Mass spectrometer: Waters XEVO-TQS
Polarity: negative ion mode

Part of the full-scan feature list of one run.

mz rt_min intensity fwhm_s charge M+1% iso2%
293.209 17.06 9.2e6 253 - - -
284.246 17.06 5.0e6 206 - - -
315.167 17.06 4.4e6 63 - - -
282.902 17.10 1.8e7 221 - - -
314.718 17.15 6.2e6 69 - - -
284.118 17.15 5.1e6 61 - - -
280.725 17.15 4.9e6 40 - - -
276.692 17.15 4.7e6 95 - - -
326.241 17.19 4.6e6 82 - - -
213.185 17.23 4.7e6 108 - - -
256.014 17.23 4.7e6 327 - - -
338.981 17.28 9.0e6 353 - - -
277.012 17.28 4.8e6 95 - - -
241.930 17.28 4.5e6 18 - - -
339.493 17.32 6.5e6 200 - - -
199.357 17.32 4.5e6 66 - - -
199.293 17.32 4.4e6 63 - - -
283.606 17.36 8.6e6 213 - - -
338.725 17.36 8.1e6 306 - - -
283.670 17.36 5.6e6 190 - - -
216.707 17.36 4.4e6 53 - - -
283.542 17.41 1.1e7 250 - - -
282.646 17.41 7.5e6 74 - - -
296.794 17.41 6.0e6 71 - - -
276.948 17.41 5.5e6 224 - - -
277.140 17.41 4.4e6 116 - - -
143.082 17.45 6.1e6 240 - - -
76.945 17.45 4.6e6 105 - - -
138.088 17.50 5.1e6 121 - - -
325.089 17.54 1.2e7 366 - - -
266.513 17.54 4.7e6 40 - - -
283.862 17.58 5.1e6 137 - - -
221.060 17.58 5.1e6 121 - - -
281.237 17.58 4.9e6 142 - - -
143.274 17.63 6.9e6 216 - - -
281.045 17.63 5.6e6 242 - - -
213.249 17.63 4.9e6 37 - - -
282.774 17.67 1.3e7 266 - - -
114.720 17.67 6.0e6 148 - - -
297.050 17.72 6.8e6 308 - - -
274.836 17.80 6.0e6 348 - - -
141.097 17.80 4.5e6 111 - - -
280.789 17.80 4.5e6 182 - - -
283.350 17.89 1.7e7 263 - - -
141.161 17.89 6.8e6 111 - - -
283.926 17.89 4.8e6 132 - - -
142.762 17.89 4.8e6 219 - - -
255.374 17.94 1.6e7 308 - - -
255.566 17.94 1.0e7 227 - - -
339.429 17.94 8.9e6 253 - - -
199.101 17.94 7.3e6 124 - - -
281.109 17.94 5.0e6 269 - - -
213.121 17.94 4.9e6 190 - - -
178.998 17.98 1.1e7 340 - - -
179.318 17.98 7.2e6 240 - - -
143.338 17.98 4.5e6 119 - - -
150.957 18.02 5.0e6 300 - - -
283.414 18.07 1.5e7 271 - - -
325.217 18.07 1.3e7 316 - - -
179.254 18.07 9.3e6 279 - - -
227.334 18.07 6.0e6 32 - - -
198.717 18.07 5.7e6 105 - - -
198.781 18.11 5.2e6 258 - - -
274.580 18.11 4.9e6 208 - - -
280.725 18.11 4.5e6 87 - - -
283.030 18.16 1.7e7 274 - - -
264.977 18.16 7.6e6 242 - - -
184.952 18.16 5.4e6 300 - - -
255.694 18.16 5.2e6 187 - - -
283.094 18.20 1.8e7 269 - - -
227.398 18.20 5.1e6 263 - - -
284.054 18.20 4.5e6 100 - - -
339.301 18.24 9.9e6 279 - - -
157.359 18.24 6.5e6 126 - - -
227.078 18.24 5.9e6 248 - - -
227.206 18.29 6.8e6 82 - - -
137.896 18.29 5.5e6 26 - - -
184.760 18.29 4.6e6 87 - - -
275.220 18.33 6.2e6 103 - - -
256.078 18.33 4.8e6 166 - - -
255.118 18.37 1.8e7 324 - - -
178.870 18.37 9.9e6 227 - - -
143.210 18.37 5.8e6 274 - - -
150.829 18.37 5.5e6 269 - - -
269.330 18.37 4.8e6 227 - - -
277.140 18.37 4.5e6 34 - - -
283.286 18.42 1.8e7 263 - - -
283.222 18.42 1.7e7 266 - - -
269.202 18.42 6.1e6 245 - - -
226.822 18.42 5.9e6 140 - - -
293.465 18.42 5.8e6 429 - - -
256.142 18.42 5.7e6 258 - - -
151.085 18.42 5.3e6 137 - - -
325.665 18.42 4.4e6 47 - - -
284.310 18.42 4.4e6 82 - - -
283.158 18.46 2.0e7 248 - - -
282.966 18.46 1.6e7 277 - - -
310.749 18.46 9.2e6 369 - - -
296.986 18.46 6.8e6 229 - - -
150.893 18.46 5.2e6 195 - - -
212.993 18.46 4.6e6 26 - - -
277.204 18.46 4.4e6 103 - - -
254.798 18.51 1.6e7 279 - - -
310.621 18.51 7.4e6 232 - - -
280.917 18.51 5.8e6 90 - - -
296.602 18.51 4.9e6 34 - - -
280.853 18.51 4.6e6 82 - - -
255.438 18.55 1.5e7 248 - - -
282.710 18.55 1.2e7 274 - - -
199.229 18.55 5.6e6 274 - - -
255.886 18.55 5.0e6 145 - - -
178.678 18.59 8.5e6 250 - - -
94.936 18.59 5.0e6 92 - - -
325.537 18.64 7.2e6 242 - - -
171.252 18.64 6.6e6 248 - - -
157.423 18.64 5.5e6 177 - - -
150.701 18.64 5.0e6 100 - - -
241.482 18.64 4.9e6 116 - - -
134.119 18.68 1.4e7 121 - - -
134.183 18.68 1.3e7 116 - - -
269.138 18.68 6.4e6 229 - - -
198.909 18.68 6.2e6 192 - - -
198.973 18.68 5.8e6 177 - - -
284.182 18.68 4.9e6 192 - - -
254.926 18.73 1.9e7 311 - - -
282.838 18.73 1.4e7 269 - - -
133.991 18.73 1.3e7 108 - - -
339.237 18.73 1.0e7 311 - - -
170.740 18.73 6.1e6 182 - - -
310.557 18.73 6.0e6 437 - - -
170.676 18.73 6.0e6 274 - - -
221.124 18.73 4.6e6 50 - - -
133.863 18.77 1.1e7 140 - - -
157.103 18.77 9.3e6 142 - - -
339.173 18.77 9.2e6 329 - - -
156.783 18.77 7.9e6 169 - - -
185.016 18.77 6.2e6 63 - - -
277.012 18.77 5.4e6 290 - - -
297.370 18.77 5.1e6 285 - - -
185.272 18.77 5.1e6 137 - - -
268.754 18.77 5.1e6 66 - - -
256.270 18.77 4.9e6 166 - - -
283.478 18.81 1.4e7 258 - - -
255.502 18.81 1.3e7 219 - - -
178.934 18.81 1.2e7 274 - - -
157.039 18.81 1.0e7 221 - - -
171.124 18.81 8.9e6 227 - - -
156.911 18.81 8.3e6 203 - - -
297.242 18.81 6.4e6 190 - - -
170.612 18.81 5.9e6 90 - - -
151.021 18.81 5.3e6 353 - - -
283.734 18.81 4.6e6 206 - - -
277.076 18.81 4.6e6 321 - - -
293.081 18.86 1.0e7 303 - - -
171.188 18.86 7.4e6 253 - - -
297.306 18.86 6.3e6 187 - - -
142.890 18.86 5.5e6 316 - - -
275.220 18.86 4.6e6 174 - - -
254.734 18.90 1.4e7 263 - - -
134.247 18.90 1.2e7 111 - - -
179.126 18.90 1.1e7 248 - - -
134.311 18.90 1.1e7 97 - - -
170.804 18.90 7.4e6 153 - - -
274.964 18.90 5.1e6 327 - - -
150.765 18.90 4.8e6 126 - - -
284.054 18.90 4.6e6 76 - - -
117.217 18.90 4.6e6 79 - - -
311.133 18.95 1.2e7 364 - - -
324.961 18.95 1.2e7 364 - - -
310.877 18.95 1.0e7 364 - - -
133.671 18.95 9.4e6 132 - - -
338.789 18.95 9.0e6 206 - - -
199.165 18.95 6.7e6 324 - - -
134.375 18.95 6.1e6 129 - - -
310.173 18.95 5.8e6 224 - - -
275.092 18.95 5.6e6 282 - - -
297.178 18.95 5.5e6 348 - - -
233.224 18.95 5.2e6 47 - - -
154.862 18.95 4.4e6 74 - - -
133.735 18.99 1.2e7 108 - - -
170.932 18.99 7.3e6 261 - - -
241.354 18.99 7.2e6 192 - - -
133.543 18.99 6.7e6 142 - - -
284.118 18.99 5.3e6 53 - - -
114.592 18.99 5.0e6 169 - - -
310.941 19.03 1.0e7 348 - - -
116.576 19.03 5.7e6 316 - - -
142.826 19.03 5.6e6 190 - - -
275.156 19.03 5.4e6 364 - - -
133.927 19.08 1.3e7 145 - - -
297.114 19.08 6.2e6 261 - - -
118.753 19.08 4.8e6 84 - - -
156.847 19.12 8.3e6 219 - - -
283.798 19.12 5.7e6 179 - - -
178.550 19.12 5.5e6 298 - - -
274.772 19.12 5.4e6 242 - - -
141.225 19.12 4.9e6 37 - - -
226.758 19.12 4.6e6 111 - - -
179.062 19.17 1.1e7 274 - - -
311.326 19.17 9.8e6 316 - - -
